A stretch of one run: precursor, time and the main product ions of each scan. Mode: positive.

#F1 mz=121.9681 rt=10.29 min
Very strong (>50%):
121.9661
Weak (<5%):
79.0548 82.0651 95.0594 105.0674

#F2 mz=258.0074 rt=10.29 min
Very strong (>50%):
90.9765
Strong (20-50%):
190.0195
Medium (5-20%):
87.9758 104.0082 147.0159 176.0967 239.1300 256.1259 256.1774
Weak (<5%):
91.9793 108.9881 120.9867 189.9821 216.1268

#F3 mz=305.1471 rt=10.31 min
Very strong (>50%):
91.0547 190.0224 212.2368 303.1402
Strong (20-50%):
92.0551 105.0014 147.0153 148.0096 158.9654 170.0346 213.2412 258.0016
Medium (5-20%):
122.0174 137.0880 139.1317 151.0127 155.9634 169.0372 178.0050 191.0278 220.1035 233.1118 242.2098

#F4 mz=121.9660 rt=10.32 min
Very strong (>50%):
121.9657
Weak (<5%):
82.0647 96.0723

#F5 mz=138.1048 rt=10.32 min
Very strong (>50%):
138.1032
Medium (5-20%):
97.0725
Weak (<5%):
98.0581 108.0691 122.0934

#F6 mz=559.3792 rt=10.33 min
Very strong (>50%):
559.3768
Medium (5-20%):
81.0326 101.0655 162.9971 190.0320 198.9604 226.9517 268.9826 286.9075 301.1036 365.1360 513.3814 515.2780 515.3279 516.3542 556.3665 557.3716
Weak (<5%):
80.9464 87.0409 158.9631 173.9885 179.0249 190.9226 230.0539 258.0324 286.0767 288.9837 293.0769 349.9912 373.2755 389.9795 427.2474 437.1793 451.8022 488.3016 557.4778

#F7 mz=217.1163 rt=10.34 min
Very strong (>50%):
80.9468 90.9764
Strong (20-50%):
148.9322 178.8369
Medium (5-20%):
82.9389 129.0537 132.0699 134.0738 158.0752 158.9651 159.0778 161.1282 174.1046 175.1227 202.1425

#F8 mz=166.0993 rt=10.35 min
Very strong (>50%):
124.0857 166.0973
Medium (5-20%):
125.0778 148.0835 149.0719
Weak (<5%):
83.0599

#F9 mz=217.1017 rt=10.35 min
Very strong (>50%):
217.1041
Strong (20-50%):
80.9464 90.9773
Medium (5-20%):
140.9572 161.1051 170.9651 171.0904 174.0034 174.1797 176.1076
Weak (<5%):
82.9450

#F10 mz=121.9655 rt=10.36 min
Very strong (>50%):
121.9653
Medium (5-20%):
103.9605
Weak (<5%):
91.0568 104.8728 117.0322

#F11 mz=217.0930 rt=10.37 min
Very strong (>50%):
80.9491 90.9753
Strong (20-50%):
82.9433 87.9745 170.9668 173.0994
Medium (5-20%):
132.9625

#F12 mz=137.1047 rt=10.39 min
Very strong (>50%):
137.1070
Medium (5-20%):
95.0602 96.0840 120.0815
Weak (<5%):
135.0883

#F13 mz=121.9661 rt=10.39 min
Very strong (>50%):
121.9648
Medium (5-20%):
122.0959
Weak (<5%):
121.8985

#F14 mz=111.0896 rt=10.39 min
Very strong (>50%):
111.0911
Medium (5-20%):
100.9478
Weak (<5%):
83.0606

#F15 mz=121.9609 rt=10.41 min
Very strong (>50%):
121.9639
Medium (5-20%):
82.0606
Weak (<5%):
95.0601

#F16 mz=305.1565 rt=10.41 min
Very strong (>50%):
305.1551
Strong (20-50%):
212.2388
Medium (5-20%):
87.9778 91.0521 151.0139 168.0371 169.0441 170.0314 190.0187 245.9898 303.1396
Weak (<5%):
90.9738 113.0608 156.9993 162.9937 169.0234 189.0816 190.0001 190.7933 191.0257 218.0443 237.0385 258.0067 265.0361 286.1411 288.1551

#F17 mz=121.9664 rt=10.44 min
Very strong (>50%):
121.9658
Weak (<5%):
82.0566 98.9508

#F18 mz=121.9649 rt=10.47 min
Very strong (>50%):
121.9652
Weak (<5%):
103.9239

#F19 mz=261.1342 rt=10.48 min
Very strong (>50%):
90.9758
Strong (20-50%):
120.0647 148.0205 158.9606 200.0699 218.1483 246.9106 259.1574
Medium (5-20%):
144.9827 173.9871 202.1121 221.8994 245.1502 258.9384

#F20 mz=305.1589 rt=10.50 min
Very strong (>50%):
305.1561
Medium (5-20%):
91.0523 104.0071 151.0115 155.9669 168.0361 170.0273 178.0049 190.0166 212.2398 258.0003 303.1405
Weak (<5%):
90.9747 105.0029 148.0035 152.0054 234.9947 246.2223 303.0884 303.1863

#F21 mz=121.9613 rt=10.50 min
Very strong (>50%):
121.9653
Medium (5-20%):
83.0565
Weak (<5%):
98.9463

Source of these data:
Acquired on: maXis
Study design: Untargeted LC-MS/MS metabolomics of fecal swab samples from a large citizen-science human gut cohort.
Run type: blank
Data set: AmericanGut3K dataset
